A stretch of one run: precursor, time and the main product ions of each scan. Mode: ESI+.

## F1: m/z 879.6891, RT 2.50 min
274.092 (100)
204.087 (76)
292.103 (70)
232.986 (25)
201.122 (24)
293.105 (24)
186.077 (24)
806.662 (24)
366.140 (21)
766.412 (20)
879.700 (18)
256.084 (18)
275.095 (18)
755.901 (17)
126.054 (15)
150.902 (15)
167.035 (15)
287.137 (15)

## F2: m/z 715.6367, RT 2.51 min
715.632 (100)
201.124 (97)
173.131 (90)
456.270 (45)
86.065 (41)
626.670 (39)
155.078 (38)
455.750 (34)
300.192 (34)
667.382 (34)
607.664 (32)
228.137 (29)
711.401 (28)
650.695 (27)
428.257 (26)
491.269 (25)
567.322 (25)
420.745 (24)

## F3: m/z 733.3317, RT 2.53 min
733.332 (100)
574.283 (20)
136.076 (20)
260.087 (19)
663.943 (19)
445.258 (17)
242.075 (17)
239.104 (15)
708.234 (14)
446.253 (14)
645.331 (13)
203.055 (13)
187.071 (12)
712.547 (12)
184.112 (11)
255.162 (10)
572.982 (10)
603.048 (10)

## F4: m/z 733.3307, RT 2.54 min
733.332 (100)
645.331 (40)
445.250 (25)
274.097 (21)
725.398 (21)
136.075 (20)
440.172 (20)
729.887 (20)
204.084 (19)
123.047 (19)
389.128 (19)
446.276 (19)
659.667 (19)
711.392 (18)
709.115 (17)
182.080 (17)
574.298 (17)
731.792 (16)

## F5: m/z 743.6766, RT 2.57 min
743.676 (100)
737.674 (16)
680.351 (13)
738.347 (13)
497.201 (11)
738.003 (10)
240.133 (10)
736.367 (9)
737.338 (9)
292.102 (8)
731.988 (8)
382.174 (7)
274.095 (6)
461.250 (6)
680.850 (5)
281.099 (5)
337.153 (5)
715.877 (5)

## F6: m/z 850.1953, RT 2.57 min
274.091 (100)
204.088 (52)
292.103 (28)
173.128 (19)
750.911 (17)
819.222 (17)
169.148 (15)
228.133 (14)
596.325 (14)
805.150 (14)
201.121 (13)
426.219 (13)
594.304 (13)
621.067 (13)
657.240 (12)
412.206 (12)
843.492 (12)
128.036 (11)

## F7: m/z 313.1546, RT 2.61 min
120.083 (100)
313.150 (20)
121.087 (16)
311.251 (12)
213.010 (8)
168.048 (8)
253.038 (7)
311.077 (7)
211.096 (6)
186.920 (5)
273.006 (5)
267.147 (5)
311.179 (4)

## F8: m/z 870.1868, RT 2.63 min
274.094 (100)
204.086 (27)
275.096 (14)
201.121 (14)
850.311 (13)
855.954 (11)
851.970 (11)
840.854 (10)
292.113 (10)
428.258 (10)
839.392 (10)
816.931 (9)
658.237 (9)
852.466 (9)
293.110 (9)
380.054 (9)
203.050 (9)
657.218 (8)

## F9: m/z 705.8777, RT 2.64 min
644.009 (100)
519.788 (23)
645.015 (20)
274.095 (14)
197.129 (14)
703.898 (11)
554.279 (11)
412.227 (10)
300.185 (10)
411.225 (9)
255.168 (9)
491.275 (9)
491.788 (8)
141.102 (8)
529.733 (8)
555.847 (8)
292.105 (8)
167.032 (8)

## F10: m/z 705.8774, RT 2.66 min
644.010 (100)
274.098 (13)
703.899 (11)
173.136 (11)
138.057 (10)
645.015 (10)
594.649 (9)
284.157 (9)
647.028 (8)
685.879 (8)
534.277 (7)
618.340 (7)
195.113 (6)
643.908 (6)
441.757 (6)
686.403 (6)
200.108 (6)
335.930 (6)

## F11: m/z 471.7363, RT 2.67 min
86.098 (100)
132.103 (78)
324.145 (29)
296.155 (21)
130.062 (20)
297.145 (19)
165.075 (16)
404.169 (13)
337.158 (11)
223.060 (10)
232.071 (10)
158.084 (10)
229.159 (10)
251.132 (10)
276.088 (10)
283.124 (10)
364.181 (10)
228.099 (9)

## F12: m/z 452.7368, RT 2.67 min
263.140 (100)
237.112 (15)
256.889 (13)
207.118 (10)
120.084 (10)
350.197 (10)
392.319 (10)
198.120 (9)
203.049 (9)
238.958 (9)
305.071 (9)
443.726 (8)
214.103 (8)
372.166 (8)
112.087 (7)
254.155 (7)
290.975 (7)
385.923 (7)

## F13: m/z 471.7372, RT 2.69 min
86.099 (100)
132.103 (75)
245.186 (22)
397.679 (18)
397.187 (11)
429.658 (11)
283.127 (10)
295.192 (10)
404.958 (10)
337.103 (9)
393.206 (9)
251.135 (9)
173.132 (8)
216.104 (8)
292.012 (8)
240.031 (8)
292.139 (8)
306.118 (8)

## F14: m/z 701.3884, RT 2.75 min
644.009 (100)
701.390 (69)
684.398 (16)
617.438 (14)
645.028 (14)
197.125 (13)
456.936 (12)
203.049 (12)
316.131 (12)
545.034 (12)
404.844 (11)
596.235 (11)
329.070 (11)
613.461 (11)
562.898 (10)
506.829 (10)
459.941 (10)
640.005 (10)

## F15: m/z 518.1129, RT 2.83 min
518.111 (100)
324.064 (57)
342.082 (36)
326.065 (35)
340.116 (11)
442.023 (9)
204.052 (9)
297.057 (9)
325.054 (9)
343.083 (9)
344.078 (8)
336.131 (8)
416.143 (8)
327.060 (7)
261.718 (7)
317.919 (7)
339.055 (6)
349.026 (6)

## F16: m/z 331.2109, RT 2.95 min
331.209 (100)
241.108 (11)
251.001 (11)
135.004 (10)
305.093 (9)
283.100 (8)
226.071 (8)
260.108 (8)
286.038 (8)
147.123 (8)
217.120 (8)
230.868 (8)
85.028 (7)
192.925 (7)
257.125 (7)
186.071 (7)
307.220 (7)
273.037 (7)

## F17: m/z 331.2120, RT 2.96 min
331.211 (100)
329.192 (13)
265.077 (13)
329.090 (11)
213.102 (11)
110.072 (10)
147.122 (10)
216.070 (10)
290.116 (9)
186.115 (9)
282.116 (8)
226.071 (8)
201.956 (8)
283.106 (8)
291.123 (8)
103.043 (7)
160.905 (7)
171.033 (7)

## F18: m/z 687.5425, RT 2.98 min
173.130 (100)
129.105 (35)
654.364 (27)
201.126 (24)
345.126 (22)
654.184 (18)
551.327 (18)
454.267 (17)
593.320 (16)
423.219 (15)
468.938 (15)
609.994 (14)
654.512 (14)
202.132 (14)
219.145 (14)
227.102 (13)
306.161 (13)
579.840 (13)

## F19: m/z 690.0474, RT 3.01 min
173.131 (100)
129.103 (35)
201.123 (34)
185.167 (22)
545.544 (19)
245.129 (18)
394.214 (18)
217.136 (17)
656.704 (16)
199.107 (15)
218.115 (15)
475.063 (15)
656.354 (15)
625.363 (15)
674.403 (14)
118.973 (13)
279.174 (13)
211.136 (13)

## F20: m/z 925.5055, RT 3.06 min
925.511 (100)
922.019 (72)
749.756 (52)
218.110 (50)
557.313 (50)
227.157 (45)
902.275 (45)
911.745 (44)
645.009 (43)
886.841 (42)
923.805 (42)
400.205 (41)
923.296 (39)
793.952 (38)
897.253 (38)
900.663 (37)
921.931 (36)
215.138 (35)

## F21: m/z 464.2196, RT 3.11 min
464.218 (100)
297.122 (30)
288.160 (11)
345.188 (3)
269.126 (3)
358.908 (3)
178.087 (2)
175.008 (2)
271.105 (2)
404.192 (2)
302.132 (2)
376.204 (2)
263.051 (2)
341.166 (2)
389.173 (2)
399.302 (2)
430.294 (2)
313.122 (2)

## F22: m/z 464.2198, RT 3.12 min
464.223 (100)
297.122 (33)
288.173 (14)
157.014 (10)
279.124 (8)
299.117 (8)
147.112 (8)
249.924 (8)
404.204 (8)
447.178 (7)
404.152 (7)
438.228 (7)
210.133 (6)
214.962 (6)
379.046 (6)
298.124 (6)
337.263 (5)
258.105 (5)

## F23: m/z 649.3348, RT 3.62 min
219.135 (100)
220.139 (21)
649.341 (18)
605.341 (15)
359.240 (8)
341.094 (8)
510.135 (7)
561.144 (7)
620.203 (7)
474.333 (7)
647.144 (7)
249.068 (6)
157.111 (6)
521.261 (6)
303.106 (6)
473.338 (6)
129.106 (6)
339.052 (6)

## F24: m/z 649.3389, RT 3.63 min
219.136 (100)
649.344 (20)
156.101 (16)
619.161 (10)
301.135 (8)
173.129 (8)
220.135 (7)
317.137 (6)
351.167 (6)
527.146 (6)
169.134 (5)
199.126 (5)
385.178 (5)
187.087 (5)
606.366 (5)
633.159 (5)
183.096 (5)
254.949 (4)

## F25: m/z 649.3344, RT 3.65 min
219.135 (100)
156.102 (32)
649.332 (17)
173.130 (9)
632.187 (8)
220.136 (7)
97.105 (6)
605.337 (6)
225.122 (5)
376.236 (5)
620.166 (5)
272.124 (5)
391.924 (5)
645.151 (5)
425.216 (5)
86.096 (5)
159.080 (5)
251.091 (5)

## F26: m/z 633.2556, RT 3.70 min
633.255 (100)
299.139 (49)
427.155 (14)
287.139 (10)
284.115 (9)
84.081 (9)
327.134 (8)
205.097 (8)
286.141 (8)
213.161 (7)
429.167 (7)
228.097 (6)
298.929 (6)
285.122 (6)
371.150 (6)
604.167 (6)
623.997 (6)
353.153 (5)

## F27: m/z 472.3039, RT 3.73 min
472.302 (100)
253.053 (4)
300.141 (4)
407.061 (4)
339.180 (3)
218.152 (3)
161.140 (3)
208.943 (3)
239.089 (3)
428.226 (3)
300.115 (3)
119.087 (3)
338.239 (3)
346.286 (3)
395.023 (2)
227.065 (2)
390.127 (2)
82.944 (2)

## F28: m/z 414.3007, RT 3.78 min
414.299 (100)
215.181 (23)
229.199 (19)
339.265 (15)
304.199 (14)
135.117 (14)
158.086 (13)
203.179 (12)
189.129 (10)
238.151 (9)
357.184 (9)
185.123 (8)
210.117 (8)
211.150 (8)
204.973 (7)
198.106 (7)
252.163 (7)
264.156 (7)

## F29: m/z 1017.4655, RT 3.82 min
463.234 (100)
464.240 (29)
531.219 (27)
287.201 (24)
120.081 (19)
416.214 (18)
465.242 (14)
136.077 (13)
288.155 (13)
532.226 (11)
509.243 (10)
147.078 (9)
288.204 (9)
191.110 (7)
1003.983 (6)
205.126 (6)
270.142 (6)
417.221 (6)

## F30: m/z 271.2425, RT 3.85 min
271.241 (100)
210.121 (32)
209.119 (25)
216.183 (11)
95.089 (10)
147.122 (10)
123.116 (10)
254.247 (10)
190.161 (9)
255.251 (9)
135.116 (9)
252.103 (9)
260.143 (9)
121.101 (9)
211.131 (8)
163.146 (8)
173.134 (8)
146.115 (8)

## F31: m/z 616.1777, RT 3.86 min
616.175 (100)
557.162 (25)
614.179 (13)
498.149 (7)
558.158 (5)
499.150 (5)
559.173 (3)
254.930 (3)
457.982 (2)
475.982 (2)
345.994 (2)
352.942 (2)
291.942 (2)
518.799 (2)
571.368 (2)
599.167 (2)
349.962 (1)
86.097 (1)

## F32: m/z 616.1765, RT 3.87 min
616.177 (100)
557.163 (18)
498.150 (9)
614.181 (7)
558.168 (6)
499.152 (3)
559.164 (1)
555.170 (1)
497.145 (1)
543.145 (1)

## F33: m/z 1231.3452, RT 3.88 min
1231.349 (100)
615.170 (64)
616.172 (36)
288.154 (20)
617.183 (18)
571.176 (16)
1229.339 (16)
498.143 (10)
416.216 (9)
613.171 (8)
86.098 (7)
572.189 (7)
597.154 (6)
1229.674 (6)
120.076 (6)
823.264 (5)
1228.524 (5)
1211.108 (5)

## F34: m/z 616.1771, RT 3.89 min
616.177 (100)
557.162 (17)
498.151 (7)
614.183 (7)
558.166 (6)
499.153 (3)
559.169 (1)
555.169 (1)
497.144 (1)
496.155 (1)
500.156 (1)

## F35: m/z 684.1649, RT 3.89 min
656.168 (100)
657.174 (39)
594.164 (23)
521.137 (22)
638.163 (17)
522.142 (10)
595.175 (8)
658.170 (7)
654.174 (5)
498.148 (5)
639.158 (5)
612.181 (5)
596.177 (4)
579.141 (4)
593.167 (4)
535.156 (4)
626.157 (4)
616.168 (3)

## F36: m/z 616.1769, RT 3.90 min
616.177 (100)
557.162 (18)
498.149 (8)
558.165 (7)
614.182 (6)
499.152 (3)
559.169 (1)
555.166 (1)
497.146 (1)
500.155 (1)
556.167 (1)

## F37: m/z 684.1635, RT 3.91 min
656.170 (100)
657.169 (41)
594.169 (17)
521.139 (16)
595.169 (12)
522.142 (8)
654.178 (8)
658.178 (7)
612.184 (6)
638.163 (6)
539.141 (4)
613.185 (4)
596.163 (3)
498.153 (3)
616.172 (3)
617.170 (3)
593.174 (2)
519.144 (2)

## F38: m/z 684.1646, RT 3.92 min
656.170 (100)
657.174 (39)
521.131 (19)
594.166 (17)
638.167 (10)
658.174 (10)
522.142 (9)
595.177 (8)
612.180 (7)
654.168 (7)
639.171 (5)
592.165 (4)
626.155 (4)
655.175 (3)
552.159 (3)
498.155 (3)
614.180 (3)
616.182 (2)

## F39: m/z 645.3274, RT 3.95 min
645.321 (100)
469.293 (86)
470.296 (24)
632.200 (12)
451.278 (10)
299.144 (10)
352.845 (9)
316.147 (9)
622.065 (9)
452.290 (8)
529.151 (8)
582.105 (8)
517.681 (8)
435.309 (7)
611.144 (7)
528.034 (7)
488.234 (7)
571.088 (7)

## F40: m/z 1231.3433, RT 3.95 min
1231.351 (100)
616.174 (46)
615.168 (44)
1229.355 (19)
617.176 (14)
571.177 (11)
416.208 (9)
498.147 (9)
572.187 (8)
288.156 (7)
614.175 (6)
1228.710 (6)
573.182 (5)
1215.317 (5)
557.160 (5)
1217.755 (4)
1113.577 (4)
254.155 (4)

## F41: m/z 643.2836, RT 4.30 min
643.289 (100)
188.091 (22)
481.236 (20)
120.083 (19)
339.293 (19)
563.323 (15)
203.043 (12)
461.207 (12)
330.054 (12)
313.869 (12)
205.122 (11)
121.090 (11)
283.011 (11)
589.337 (11)
325.125 (10)
361.059 (10)
617.186 (10)
384.123 (10)

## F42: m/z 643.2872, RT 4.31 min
643.282 (100)
386.267 (23)
339.288 (22)
176.991 (17)
283.015 (16)
127.043 (14)
463.211 (14)
546.743 (13)
634.102 (13)
480.335 (13)
624.344 (13)
280.129 (12)
521.059 (12)
461.212 (11)
558.316 (11)
355.185 (11)
464.249 (11)
563.129 (11)

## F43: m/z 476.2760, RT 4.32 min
476.273 (100)
433.232 (76)
434.237 (33)
415.215 (29)
337.272 (23)
149.097 (15)
313.271 (13)
435.238 (12)
189.125 (9)
338.283 (7)
277.220 (7)
439.246 (6)
473.298 (6)
306.276 (6)
381.160 (6)
97.104 (6)
427.755 (5)
428.321 (5)

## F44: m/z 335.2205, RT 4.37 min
335.219 (100)
333.204 (21)
333.240 (11)
207.123 (7)
333.170 (7)
264.922 (7)
273.095 (7)
333.346 (6)
144.100 (6)
241.099 (6)
301.119 (6)
80.947 (6)
159.115 (5)
290.131 (5)
186.138 (5)
301.220 (3)
184.887 (3)

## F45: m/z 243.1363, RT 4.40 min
243.138 (100)
217.148 (12)
180.948 (10)
233.883 (8)

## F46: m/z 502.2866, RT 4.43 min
459.251 (100)
502.291 (67)
460.251 (27)
441.239 (11)
339.293 (9)
121.104 (5)
363.285 (5)
340.279 (5)
325.086 (4)
473.986 (4)
195.001 (4)
281.189 (4)
475.219 (4)
468.293 (4)
316.196 (4)
379.286 (4)
386.068 (3)
214.050 (3)

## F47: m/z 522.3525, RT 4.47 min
522.349 (100)
184.075 (35)
104.109 (32)
520.325 (18)
504.335 (16)
185.078 (15)
145.011 (11)
351.028 (11)
263.166 (10)
339.283 (10)
309.198 (10)
151.042 (10)
451.108 (9)
189.129 (9)
256.154 (8)
259.048 (8)
468.511 (8)
237.119 (7)

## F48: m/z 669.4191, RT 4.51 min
669.419 (100)
201.088 (15)
361.179 (13)
258.133 (13)
624.348 (13)
633.841 (13)
644.343 (13)
200.967 (12)
200.143 (11)
646.211 (11)
211.116 (11)
611.164 (11)
334.842 (11)
637.399 (11)
212.934 (10)
603.893 (10)
558.886 (9)
453.061 (9)

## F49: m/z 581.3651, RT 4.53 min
581.363 (100)
297.122 (27)
155.009 (13)
339.293 (13)
124.127 (10)
134.966 (9)
243.117 (9)
391.922 (8)
534.952 (8)
348.107 (8)
560.301 (8)
519.177 (8)
525.229 (8)
277.211 (7)
288.966 (7)
251.115 (7)
541.153 (7)
184.070 (7)

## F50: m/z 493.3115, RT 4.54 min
493.313 (100)
490.273 (18)
475.310 (14)
323.253 (12)
365.270 (11)
414.666 (11)
491.283 (9)
491.313 (9)
261.127 (8)
175.145 (8)
135.083 (7)
313.219 (7)
438.197 (7)
439.294 (7)
491.350 (7)
273.131 (7)
395.199 (7)
456.353 (7)

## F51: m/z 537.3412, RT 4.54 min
537.340 (100)
517.384 (11)
465.331 (11)
194.938 (10)
219.139 (10)
365.332 (9)
379.281 (9)
446.339 (8)
75.045 (8)
81.034 (8)
242.197 (8)
256.996 (8)
472.845 (7)
374.090 (7)
129.926 (7)
273.213 (7)
344.217 (7)
361.753 (7)

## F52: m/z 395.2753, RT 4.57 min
395.276 (100)
379.333 (19)
393.233 (15)
80.950 (13)
197.088 (12)
167.061 (10)
291.087 (10)
165.122 (10)
321.171 (10)
379.296 (9)
283.998 (9)
325.252 (9)
256.963 (8)
305.245 (7)
223.152 (7)
317.152 (7)
353.203 (7)
329.287 (5)

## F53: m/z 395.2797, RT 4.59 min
395.274 (100)
274.065 (8)
240.046 (7)
353.291 (7)
389.226 (7)
176.152 (6)
355.153 (6)
279.121 (6)
290.932 (5)
247.100 (5)
332.139 (5)
253.116 (5)
327.182 (5)
393.252 (5)
131.055 (5)
237.156 (4)
335.168 (3)
334.300 (3)

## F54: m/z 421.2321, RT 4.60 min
421.230 (100)
321.149 (27)
419.185 (12)
146.981 (8)
203.045 (8)
419.333 (5)
211.101 (5)
308.132 (5)
155.106 (4)
270.145 (4)
274.116 (4)
81.075 (4)
221.062 (4)
287.086 (4)
287.204 (4)
362.054 (4)
405.294 (4)
184.073 (4)

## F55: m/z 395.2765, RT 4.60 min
395.276 (100)
217.205 (7)
368.011 (6)
327.179 (6)
343.152 (6)
357.281 (4)
375.270 (4)
377.269 (4)
393.217 (4)
159.121 (4)
266.942 (4)
315.276 (4)
326.106 (4)
329.201 (4)
337.212 (3)
255.099 (3)
299.180 (3)
393.338 (3)

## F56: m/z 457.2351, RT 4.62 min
457.234 (100)
287.234 (23)
423.336 (16)
210.994 (13)
127.120 (13)
164.916 (13)
439.280 (13)
158.019 (12)
279.236 (12)
455.317 (12)
129.054 (11)
334.033 (11)
83.086 (11)
154.930 (10)
287.196 (10)
353.776 (10)
441.233 (10)
366.244 (10)

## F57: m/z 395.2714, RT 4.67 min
395.277 (100)
285.121 (9)
348.171 (9)
161.135 (8)
316.155 (7)
341.285 (7)
354.927 (7)
340.003 (7)
393.232 (7)
211.029 (7)
212.077 (7)
393.312 (7)
205.097 (7)
219.137 (7)
233.115 (6)
268.829 (6)
312.184 (6)
277.136 (5)

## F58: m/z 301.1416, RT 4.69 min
301.140 (100)
97.104 (16)
149.130 (12)
248.245 (12)
185.150 (11)
241.182 (10)
245.095 (9)
81.074 (8)
97.066 (7)
143.084 (7)
176.968 (7)
217.120 (7)
177.161 (7)
247.237 (7)
111.119 (6)
187.108 (6)
191.178 (6)
166.169 (5)

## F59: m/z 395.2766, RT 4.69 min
395.278 (100)
393.248 (12)
97.071 (10)
353.287 (10)
376.068 (9)
162.105 (8)
323.184 (8)
306.081 (8)
333.152 (8)
362.242 (8)
311.203 (7)
99.046 (7)
267.118 (7)
206.041 (7)
355.196 (7)
300.321 (6)
331.144 (6)
228.181 (6)

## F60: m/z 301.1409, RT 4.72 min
301.139 (100)
265.251 (27)
121.099 (22)
97.104 (20)
143.109 (12)
184.996 (12)
165.167 (12)
242.996 (11)
205.188 (11)
158.110 (10)
209.190 (10)
85.105 (9)
283.244 (9)
125.094 (9)
254.939 (9)
135.121 (8)
139.148 (8)
266.263 (8)

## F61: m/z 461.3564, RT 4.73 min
165.092 (100)
459.304 (39)
443.311 (20)
445.323 (15)
287.234 (12)
345.238 (11)
166.098 (11)
375.317 (11)
207.116 (10)
207.138 (10)
351.183 (10)
357.247 (10)
363.315 (10)
459.353 (9)
345.198 (9)
399.328 (9)
403.208 (9)
427.320 (9)

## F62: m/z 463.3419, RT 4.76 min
463.336 (100)
165.097 (33)
461.327 (31)
294.313 (27)
409.307 (24)
401.351 (22)
427.316 (17)
444.373 (17)
173.137 (16)
323.271 (16)
447.351 (16)
329.252 (16)
161.130 (14)
317.246 (14)
460.365 (14)
399.323 (13)
429.334 (13)
429.714 (13)

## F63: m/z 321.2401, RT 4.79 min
321.238 (100)
319.229 (22)
179.930 (14)
95.089 (11)
191.036 (9)
319.183 (9)
301.185 (7)
139.929 (7)
108.053 (6)
127.043 (6)
205.082 (5)
137.060 (5)

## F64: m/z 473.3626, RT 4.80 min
473.359 (100)
471.307 (17)
455.351 (16)
363.262 (13)
223.167 (11)
437.328 (10)
175.150 (10)
378.187 (9)
459.273 (8)
335.195 (8)
261.146 (8)
343.264 (7)
175.036 (7)
213.167 (7)
312.206 (7)
142.938 (7)
225.177 (7)
265.201 (7)

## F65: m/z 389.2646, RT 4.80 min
389.266 (100)
387.259 (25)
331.258 (11)
319.171 (10)
221.149 (9)
107.085 (9)
133.101 (9)
202.893 (9)
286.191 (9)
329.212 (9)
341.236 (8)
137.013 (8)
253.194 (7)
218.861 (7)
370.252 (7)
155.005 (7)
179.040 (7)
345.233 (7)

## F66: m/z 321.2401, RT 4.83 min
321.239 (100)
319.230 (25)
319.278 (6)
271.050 (5)
109.100 (4)
119.086 (4)
181.155 (4)
113.152 (3)
295.117 (3)
163.074 (3)
239.065 (3)
315.970 (2)

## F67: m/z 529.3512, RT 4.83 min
529.349 (100)
307.186 (41)
289.173 (16)
527.336 (10)
187.155 (9)
326.183 (8)
159.972 (7)
369.247 (7)
362.170 (7)
359.210 (7)
233.168 (6)
415.325 (6)
185.135 (6)
287.161 (6)
328.190 (6)
526.370 (6)
409.931 (6)
494.326 (6)

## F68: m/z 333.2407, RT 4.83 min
333.241 (100)
268.191 (12)
323.220 (11)
250.902 (11)
310.158 (11)
331.255 (11)
250.119 (9)
295.022 (9)
162.054 (9)
183.123 (8)
190.898 (8)
233.192 (7)
166.052 (6)
139.003 (6)
331.327 (4)

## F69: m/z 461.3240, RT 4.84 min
461.323 (100)
445.332 (26)
425.312 (23)
459.304 (19)
301.219 (18)
133.100 (15)
458.351 (13)
153.100 (12)
289.252 (12)
149.133 (12)
315.260 (11)
405.181 (11)
281.223 (11)
414.816 (11)
363.285 (11)
399.325 (11)
129.061 (10)
172.088 (10)

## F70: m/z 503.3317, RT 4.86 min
503.335 (100)
501.317 (27)
283.188 (26)
501.353 (16)
225.107 (11)
301.206 (10)
401.287 (10)
465.381 (9)
175.080 (8)
434.477 (8)
311.203 (8)
409.182 (7)
143.105 (7)
289.181 (7)
437.353 (7)
367.267 (7)
206.193 (7)
375.077 (7)

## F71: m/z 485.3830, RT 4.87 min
467.383 (100)
429.345 (92)
292.231 (87)
431.359 (83)
313.281 (74)
317.259 (74)
216.178 (71)
279.233 (67)
83.085 (62)
113.099 (60)
303.272 (60)
403.355 (60)
342.300 (59)
450.368 (58)
302.257 (56)
402.214 (56)
449.363 (55)
295.192 (54)

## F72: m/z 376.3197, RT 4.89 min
376.320 (100)
186.087 (9)
324.835 (9)
262.203 (9)
80.949 (8)
334.145 (8)
313.308 (7)
314.253 (7)
318.214 (7)
343.216 (7)
281.292 (6)
315.280 (6)
365.297 (5)
317.207 (5)
335.230 (5)
316.774 (5)
279.871 (5)
262.060 (5)

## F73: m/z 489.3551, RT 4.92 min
487.338 (100)
489.353 (54)
473.372 (14)
471.353 (8)
486.325 (7)
415.360 (7)
343.268 (7)
245.227 (6)
119.087 (6)
345.244 (6)
229.203 (5)
181.106 (5)
164.118 (5)
383.117 (5)
253.148 (5)
125.125 (4)
191.026 (4)
427.044 (4)

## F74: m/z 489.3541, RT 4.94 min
487.340 (100)
489.356 (57)
473.356 (14)
303.227 (12)
349.236 (12)
339.268 (11)
471.340 (11)
486.330 (10)
377.279 (8)
469.326 (8)
287.205 (8)
475.403 (8)
191.112 (8)
249.181 (8)
341.205 (8)
187.025 (7)
363.243 (7)
455.350 (7)

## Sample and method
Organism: Homo sapiens
Instrument: maXis
Study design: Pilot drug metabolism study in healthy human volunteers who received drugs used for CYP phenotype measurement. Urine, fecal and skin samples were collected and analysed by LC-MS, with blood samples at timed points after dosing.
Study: DrugMetabolism
Keywords: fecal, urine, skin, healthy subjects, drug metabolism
